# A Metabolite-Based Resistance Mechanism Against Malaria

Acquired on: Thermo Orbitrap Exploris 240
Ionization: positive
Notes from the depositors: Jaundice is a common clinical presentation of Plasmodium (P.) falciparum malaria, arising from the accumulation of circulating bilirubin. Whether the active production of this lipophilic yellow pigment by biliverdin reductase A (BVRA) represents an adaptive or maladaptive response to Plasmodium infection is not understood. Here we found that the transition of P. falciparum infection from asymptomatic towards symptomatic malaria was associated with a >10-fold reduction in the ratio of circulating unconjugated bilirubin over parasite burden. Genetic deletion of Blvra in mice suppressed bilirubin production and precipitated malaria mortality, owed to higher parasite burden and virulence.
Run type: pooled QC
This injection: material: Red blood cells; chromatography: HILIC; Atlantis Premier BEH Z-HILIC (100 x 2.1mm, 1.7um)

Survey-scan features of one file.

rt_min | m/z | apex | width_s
16.63 | 892.1763 | 6.2e4 | 5
16.63 | 832.4849 | 6.2e4 | 6
16.63 | 800.3148 | 5.6e4 | 7
16.63 | 723.3360 | 5.3e4 | 6
16.64 | 894.2327 | 1.1e5 | 6
16.64 | 798.4729 | 8.9e4 | 20
16.64 | 723.2874 | 8.3e4 | 13
16.64 | 842.3313 | 7.2e4 | 8
16.64 | 845.2209 | 6.0e4 | 7
16.64 | 799.7899 | 5.6e4 | 7
16.64 | 757.9481 | 3.8e4 | 6
16.66 | 781.6974 | 1.0e5 | 11
16.66 | 800.3682 | 1.0e5 | 19
16.66 | 760.4985 | 4.7e4 | 4
16.67 | 859.5658 | 9.7e4 | 20
16.67 | 842.8877 | 5.3e4 | 41
16.67 | 393.3385 | 4.4e4 | 50
16.67 | 781.3313 | 3.9e4 | 8
16.69 | 82.5369 | 1.3e5 | 6
16.69 | 859.8660 | 1.1e5 | 16
16.69 | 842.7212 | 1.0e5 | 11
16.69 | 798.3680 | 8.5e4 | 8
16.69 | 861.9628 | 7.8e4 | 9
16.69 | 187.0561 | 6.9e4 | 7
16.69 | 862.1617 | 6.4e4 | 10
16.69 | 804.3636 | 6.0e4 | 7
16.69 | 498.9051 | 4.9e4 | 4
16.70 | 223.9886 | 4.0e5 | 7
16.70 | 94.0448 | 2.0e5 | 9
16.70 | 146.0296 | 1.9e5 | 9
16.70 | 123.0401 | 1.5e5 | 9
16.70 | 146.1650 | 1.3e5 | 10
16.70 | 73.5317 | 1.2e5 | 6
16.70 | 781.6052 | 1.2e5 | 14
16.70 | 800.4731 | 1.1e5 | 9
16.70 | 272.9413 | 1.0e5 | 17
16.70 | 291.9760 | 9.5e4 | 15
16.70 | 800.4193 | 9.4e4 | 9
16.70 | 892.1153 | 9.3e4 | 16
16.70 | 842.5539 | 9.1e4 | 7
16.70 | 355.9794 | 9.0e4 | 7
16.70 | 758.4999 | 8.7e4 | 9
16.70 | 203.2227 | 7.7e4 | 8
16.70 | 896.0573 | 7.6e4 | 13
16.70 | 269.0103 | 7.5e4 | 7
16.70 | 451.9490 | 7.4e4 | 6
16.70 | 298.9654 | 7.3e4 | 14
16.70 | 496.9078 | 6.9e4 | 6
16.70 | 114.0034 | 6.8e4 | 8
16.70 | 410.9225 | 6.2e4 | 6
16.70 | 783.8768 | 5.7e4 | 9
16.70 | 311.9714 | 5.6e4 | 6
16.70 | 781.9701 | 5.5e4 | 12
16.70 | 283.0258 | 5.3e4 | 5
16.70 | 845.9425 | 4.9e4 | 9
16.70 | 182.9616 | 4.8e4 | 6
16.70 | 844.7176 | 4.4e4 | 4
16.70 | 852.4383 | 3.7e4 | 8
16.72 | 241.9993 | 4.5e5 | 7
16.72 | 337.9689 | 2.6e5 | 7
16.72 | 192.0615 | 2.6e5 | 9
16.72 | 170.0463 | 2.1e5 | 6
16.72 | 423.9543 | 1.5e5 | 7
16.72 | 893.2943 | 1.3e5 | 9
16.72 | 378.9955 | 1.2e5 | 7
16.72 | 425.9512 | 1.2e5 | 7
16.72 | 299.9632 | 1.1e5 | 17
16.72 | 781.5148 | 1.1e5 | 10
16.72 | 250.9601 | 8.8e4 | 19
16.72 | 424.9551 | 8.1e4 | 7
16.72 | 781.7882 | 7.3e4 | 15
16.72 | 310.9747 | 7.2e4 | 6
16.72 | 783.6035 | 6.2e4 | 10
16.72 | 781.4239 | 6.2e4 | 10
16.72 | 168.0503 | 6.1e4 | 10
16.72 | 716.4728 | 5.6e4 | 7
16.72 | 380.9927 | 5.5e4 | 6
16.72 | 379.9963 | 5.4e4 | 5
16.72 | 537.9341 | 5.2e4 | 6
16.72 | 280.9927 | 4.2e4 | 14
16.73 | 859.6655 | 1.4e5 | 16
16.73 | 309.9740 | 1.4e5 | 7
16.73 | 846.1630 | 1.3e5 | 9
16.73 | 859.7661 | 1.1e5 | 10
16.73 | 151.0963 | 1.1e5 | 429
16.73 | 859.3657 | 9.5e4 | 8
16.73 | 151.0311 | 8.5e4 | 7
16.73 | 842.3872 | 7.8e4 | 15
16.73 | 151.0318 | 7.7e4 | 5
16.73 | 842.4989 | 7.5e4 | 13
16.73 | 894.7635 | 6.3e4 | 8
16.73 | 716.5563 | 5.3e4 | 6
16.73 | 800.6840 | 5.3e4 | 18
16.73 | 210.0720 | 5.2e4 | 8
16.73 | 892.4099 | 5.1e4 | 5
16.73 | 844.5520 | 4.8e4 | 17
16.73 | 405.9562 | 4.6e4 | 11
16.73 | 194.0590 | 4.5e4 | 6
16.75 | 799.3697 | 2.1e5 | 10
16.75 | 757.2501 | 1.2e5 | 7
16.75 | 757.4503 | 7.3e4 | 7
16.75 | 780.0638 | 6.9e4 | 17
16.75 | 239.9663 | 6.1e4 | 16
16.75 | 894.4084 | 5.3e4 | 16
16.77 | 799.1581 | 1.2e5 | 4
16.77 | 842.6103 | 1.0e5 | 15
16.77 | 797.3169 | 9.8e4 | 7
16.77 | 798.4209 | 8.8e4 | 13
16.77 | 859.4638 | 8.7e4 | 10
16.77 | 861.8617 | 6.3e4 | 12
16.77 | 257.9390 | 5.5e4 | 16
16.77 | 340.9160 | 4.6e4 | 11
16.78 | 893.4689 | 1.3e5 | 10
16.78 | 798.3157 | 1.0e5 | 16
16.78 | 842.9415 | 7.5e4 | 10
16.78 | 798.5780 | 7.4e4 | 8
16.78 | 799.6849 | 7.0e4 | 13
16.78 | 803.4676 | 5.0e4 | 8
16.78 | 759.8504 | 4.5e4 | 8
16.80 | 277.1578 | 1.0e5 | 9
16.80 | 844.3308 | 9.1e4 | 7
16.80 | 800.5255 | 8.3e4 | 18
16.80 | 723.2399 | 8.2e4 | 14
16.80 | 845.0544 | 6.4e4 | 11
16.80 | 892.2926 | 6.3e4 | 20
16.80 | 844.9420 | 5.1e4 | 16
16.80 | 851.6580 | 4.2e4 | 4
16.80 | 845.9968 | 4.0e4 | 7
16.81 | 800.5783 | 9.5e4 | 16
16.83 | 797.4217 | 6.6e4 | 17
16.83 | 832.5570 | 5.6e4 | 10
16.83 | 802.3654 | 4.9e4 | 16
16.83 | 844.2208 | 4.6e4 | 33
16.84 | 843.7229 | 1.6e5 | 20
16.84 | 892.2327 | 7.2e4 | 6
16.84 | 841.7218 | 5.9e4 | 8
16.84 | 798.6850 | 3.9e4 | 7
16.84 | 797.6836 | 3.7e4 | 12
16.86 | 757.2013 | 9.5e4 | 23
16.86 | 842.5540 | 6.2e4 | 25
16.87 | 194.1172 | 3.3e5 | 27
16.87 | 757.3009 | 9.2e4 | 9
16.87 | 893.1762 | 8.5e4 | 27
16.87 | 800.6319 | 6.5e4 | 5
16.87 | 723.1925 | 6.1e4 | 12
16.87 | 892.1160 | 5.0e4 | 6
16.87 | 844.8869 | 4.4e4 | 12
16.87 | 715.0596 | 3.9e4 | 9
16.89 | 796.9479 | 1.4e5 | 8
16.89 | 797.2642 | 1.4e5 | 15
16.89 | 842.7774 | 5.5e4 | 26
16.89 | 723.4785 | 4.2e4 | 9
16.90 | 797.2116 | 1.6e5 | 28
16.90 | 779.9729 | 1.0e5 | 12
16.90 | 841.6671 | 8.7e4 | 16
16.90 | 723.3830 | 7.4e4 | 30
16.90 | 158.9611 | 6.7e4 | 52
16.90 | 757.1003 | 5.9e4 | 7
16.90 | 759.7525 | 5.6e4 | 9
16.90 | 804.6815 | 4.0e4 | 6
16.92 | 796.8944 | 1.3e5 | 11
16.92 | 799.0528 | 7.1e4 | 12
16.92 | 846.9426 | 5.8e4 | 7
16.92 | 798.3687 | 5.0e4 | 27
16.92 | 844.4413 | 4.0e4 | 18
16.94 | 890.9995 | 1.1e5 | 5
16.94 | 757.4013 | 1.1e5 | 6
16.94 | 799.5795 | 8.3e4 | 5
16.94 | 841.0555 | 6.9e4 | 44
16.94 | 832.4147 | 6.8e4 | 12
16.94 | 799.8411 | 5.9e4 | 6
16.94 | 846.2654 | 4.6e4 | 27
16.95 | 796.8421 | 9.3e4 | 12
16.95 | 846.8858 | 6.6e4 | 14
16.95 | 894.0549 | 5.9e4 | 15
16.95 | 614.1618 | 4.5e4 | 34
16.97 | 759.5016 | 1.2e5 | 13
16.97 | 799.6328 | 8.6e4 | 9
16.97 | 844.0004 | 6.7e4 | 13
16.97 | 832.3432 | 6.2e4 | 22
16.97 | 802.4704 | 5.1e4 | 5
16.98 | 799.4229 | 1.7e5 | 13
16.98 | 845.6614 | 6.4e4 | 14
16.98 | 757.5014 | 6.0e4 | 27
16.98 | 842.9437 | 5.7e4 | 9
16.98 | 832.1998 | 5.6e4 | 20
16.98 | 893.7623 | 5.0e4 | 11
16.98 | 759.1018 | 4.9e4 | 6
16.98 | 896.0585 | 4.4e4 | 7
16.98 | 843.2772 | 4.2e4 | 8
16.98 | 762.3995 | 4.1e4 | 8
16.98 | 721.1894 | 3.8e4 | 9
17.00 | 841.3893 | 2.1e5 | 25
17.00 | 797.1588 | 1.5e5 | 24
17.00 | 841.1669 | 1.4e5 | 26
17.00 | 759.6022 | 1.2e5 | 9
17.00 | 844.8307 | 7.8e4 | 5
17.00 | 845.9642 | 6.8e4 | 20
17.00 | 798.4210 | 4.7e4 | 7
17.00 | 845.8635 | 4.5e4 | 21
17.01 | 841.7786 | 6.5e4 | 13
17.01 | 843.0564 | 5.8e4 | 7
17.01 | 893.6464 | 5.6e4 | 11
17.01 | 840.4424 | 5.4e4 | 6
17.01 | 844.0559 | 5.1e4 | 8
17.03 | 890.7052 | 1.4e5 | 14
17.03 | 802.2601 | 6.1e4 | 19
17.03 | 840.2759 | 5.2e4 | 8
17.03 | 891.9393 | 4.8e4 | 7
17.03 | 799.9981 | 4.7e4 | 11
17.03 | 863.3598 | 4.5e4 | 12
17.04 | 857.1676 | 1.9e5 | 43
17.04 | 757.3516 | 1.0e5 | 11
17.04 | 757.4518 | 6.0e4 | 10
17.04 | 844.5518 | 5.9e4 | 25
17.04 | 799.7372 | 5.2e4 | 9
17.04 | 168.1228 | 4.1e4 | 52
17.04 | 784.6915 | 4.1e4 | 19
17.06 | 893.2354 | 8.7e4 | 7
17.06 | 896.2908 | 6.8e4 | 14
17.06 | 723.3353 | 6.4e4 | 9
17.06 | 185.9885 | 4.8e4 | 62
17.06 | 844.4984 | 4.8e4 | 6
17.07 | 194.1172 | 3.6e5 | 27
17.07 | 893.3528 | 1.1e5 | 8
17.07 | 759.6516 | 6.7e4 | 17
17.07 | 891.1785 | 5.4e4 | 9
17.07 | 800.6300 | 4.0e4 | 10
17.09 | 858.0700 | 5.2e4 | 12
17.09 | 893.5886 | 5.2e4 | 13
17.09 | 800.2082 | 4.4e4 | 9
17.09 | 757.6522 | 4.0e4 | 9
17.11 | 890.6466 | 1.4e5 | 6
17.11 | 841.6115 | 1.1e5 | 6
17.11 | 714.5580 | 1.0e5 | 10
17.11 | 844.1646 | 5.3e4 | 18
17.11 | 842.6656 | 5.1e4 | 16
17.12 | 759.4519 | 1.7e5 | 9
17.12 | 890.4097 | 6.4e4 | 17
17.12 | 892.3511 | 5.0e4 | 11
17.12 | 374.3008 | 4.9e4 | 103
17.12 | 894.3513 | 4.7e4 | 7
17.12 | 892.9395 | 4.6e4 | 16
17.12 | 896.2131 | 4.4e4 | 21
17.12 | 798.3151 | 4.4e4 | 10
17.12 | 842.2210 | 3.8e4 | 11
17.12 | 143.9966 | 3.8e4 | 47
17.14 | 779.8819 | 1.5e5 | 15
17.14 | 799.1591 | 1.3e5 | 9
17.14 | 843.4443 | 9.0e4 | 16
17.14 | 714.7251 | 9.0e4 | 19
17.14 | 798.4721 | 6.4e4 | 17
17.14 | 846.8299 | 6.3e4 | 13
17.14 | 842.2777 | 5.2e4 | 15
17.14 | 759.9989 | 4.0e4 | 7
17.14 | 896.3693 | 3.7e4 | 22
17.15 | 799.5803 | 9.5e4 | 11
17.15 | 892.4106 | 7.5e4 | 5
17.15 | 799.6857 | 6.7e4 | 6
17.15 | 832.2709 | 4.4e4 | 29
17.15 | 802.4711 | 3.8e4 | 8
17.17 | 857.0680 | 1.3e5 | 13
17.17 | 799.5279 | 1.0e5 | 30
17.17 | 757.1008 | 6.0e4 | 15
17.18 | 843.9450 | 9.3e4 | 20
17.18 | 890.4694 | 8.4e4 | 12
17.18 | 759.2008 | 8.3e4 | 28
17.18 | 797.3688 | 8.0e4 | 7
17.18 | 194.9747 | 7.5e4 | 66
17.18 | 758.6505 | 5.5e4 | 6
17.18 | 844.1105 | 5.0e4 | 29
17.18 | 303.8833 | 4.9e4 | 50
17.18 | 799.7364 | 4.8e4 | 15
17.20 | 841.2781 | 2.1e5 | 31
17.20 | 797.3165 | 1.3e5 | 5
17.20 | 723.4310 | 9.8e4 | 10
17.20 | 842.9443 | 7.5e4 | 7
17.20 | 802.2070 | 6.0e4 | 7
17.20 | 714.9756 | 5.3e4 | 19
17.20 | 769.2411 | 4.3e4 | 8
17.20 | 894.5265 | 3.9e4 | 7
17.21 | 890.5289 | 1.3e5 | 12
17.21 | 843.5002 | 1.1e5 | 17
17.21 | 802.1027 | 5.9e4 | 12
17.21 | 797.8415 | 4.0e4 | 7
17.21 | 842.7209 | 3.9e4 | 18
17.21 | 199.9876 | 3.7e4 | 51
17.23 | 759.2512 | 1.3e5 | 12
17.23 | 893.1174 | 7.2e4 | 16
17.23 | 149.9525 | 7.2e4 | 42
17.23 | 799.0533 | 7.1e4 | 12
17.23 | 846.7184 | 6.6e4 | 8
17.23 | 844.6632 | 6.5e4 | 9
17.23 | 841.9989 | 4.3e4 | 8
17.23 | 844.7203 | 4.1e4 | 19
17.23 | 893.6441 | 3.7e4 | 8
17.24 | 841.4445 | 2.1e5 | 11
17.24 | 890.5874 | 1.7e5 | 16
17.24 | 74.0971 | 1.4e5 | 4
17.24 | 798.7378 | 6.2e4 | 7
17.24 | 74.0982 | 5.3e4 | 5
17.24 | 842.8878 | 5.0e4 | 18
17.24 | 893.9375 | 4.5e4 | 6
17.24 | 800.1020 | 4.4e4 | 13
17.24 | 845.7690 | 4.1e4 | 6
17.26 | 779.3351 | 1.8e5 | 17
17.26 | 846.0604 | 6.8e4 | 10
17.26 | 800.4202 | 4.9e4 | 5
17.26 | 182.9849 | 4.1e4 | 68
17.26 | 784.5085 | 4.0e4 | 18
17.28 | 192.9759 | 1.1e5 | 53
17.28 | 896.5236 | 7.5e4 | 27
17.28 | 896.1379 | 5.3e4 | 15
17.28 | 151.9494 | 4.5e4 | 48
17.28 | 858.1701 | 4.4e4 | 12
17.28 | 173.0781 | 4.3e4 | 36
17.28 | 801.2073 | 4.2e4 | 7
17.29 | 799.3700 | 1.7e5 | 18
17.29 | 893.0581 | 6.3e4 | 23
17.29 | 846.7723 | 4.7e4 | 7
17.29 | 800.1556 | 4.5e4 | 15
17.29 | 844.4407 | 4.4e4 | 15
17.29 | 757.4514 | 4.3e4 | 6
17.29 | 428.0360 | 4.2e4 | 44
17.29 | 844.3287 | 3.8e4 | 14
17.29 | 843.3320 | 3.7e4 | 21
17.31 | 799.1064 | 1.1e5 | 7
17.31 | 779.2439 | 7.4e4 | 21
17.31 | 796.7889 | 5.5e4 | 10
17.31 | 798.5785 | 4.3e4 | 23
17.31 | 798.2623 | 4.2e4 | 19
17.32 | 130.1588 | 4.0e5 | 219
17.32 | 74.0950 | 9.2e4 | 8
17.32 | 843.3886 | 8.0e4 | 24
17.32 | 894.2898 | 4.3e4 | 15
17.32 | 802.2605 | 4.3e4 | 6
17.32 | 757.5511 | 3.9e4 | 4
17.34 | 76.0391 | 2.2e5 | 323
17.34 | 190.9791 | 1.9e5 | 56
17.34 | 798.4737 | 6.6e4 | 7
17.34 | 896.0605 | 6.3e4 | 8
17.34 | 797.4241 | 4.5e4 | 7
17.34 | 889.8800 | 4.3e4 | 5
17.34 | 855.7652 | 3.8e4 | 11
17.34 | 841.7230 | 3.8e4 | 12
17.35 | 832.4855 | 6.4e4 | 29
17.35 | 846.8848 | 5.2e4 | 5
17.35 | 799.0002 | 3.8e4 | 13
17.42 | 96.0442 | 3.9e4 | 87
17.43 | 88.0755 | 2.8e5 | 250
17.43 | 117.1384 | 4.4e4 | 65
17.45 | 196.1541 | 4.3e4 | 62
17.49 | 115.1228 | 4.2e5 | 13
17.49 | 116.1068 | 9.1e4 | 49
17.49 | 156.1493 | 5.7e4 | 36
17.49 | 210.1962 | 4.5e4 | 107
17.51 | 143.1541 | 7.0e4 | 36
17.52 | 112.0948 | 5.3e4 | 38
17.57 | 132.1017 | 1.8e5 | 8
17.59 | 144.1381 | 4.4e4 | 37
17.60 | 115.1228 | 4.8e5 | 9
17.63 | 494.8110 | 4.0e4 | 35
17.65 | 113.1071 | 4.2e5 | 303
17.66 | 76.0391 | 2.0e5 | 10
17.66 | 159.1490 | 5.3e4 | 36
17.71 | 115.1228 | 4.1e5 | 13
17.71 | 130.1588 | 3.2e5 | 13
17.72 | 167.0126 | 1.2e5 | 19
17.72 | 157.1333 | 9.5e4 | 113
17.76 | 167.1541 | 1.4e5 | 32
17.85 | 76.0391 | 2.2e5 | 12
17.86 | 74.0977 | 1.1e5 | 8
17.89 | 194.1173 | 2.3e5 | 27
18.02 | 85.0759 | 4.9e4 | 4
18.34 | 194.1172 | 1.5e5 | 9
18.51 | 194.1172 | 1.3e5 | 4
18.65 | 194.1172 | 1.4e5 | 11
18.94 | 194.1172 | 1.4e5 | 9
19.02 | 74.0948 | 4.3e4 | 6
19.03 | 194.1172 | 1.4e5 | 7
19.03 | 74.0975 | 4.4e4 | 17
19.28 | 194.1172 | 1.5e5 | 14
19.48 | 194.1172 | 1.6e5 | 11
19.57 | 194.1173 | 1.5e5 | 8
19.69 | 194.1173 | 1.6e5 | 5
19.89 | 194.1172 | 1.6e5 | 5
19.95 | 194.1172 | 1.6e5 | 4
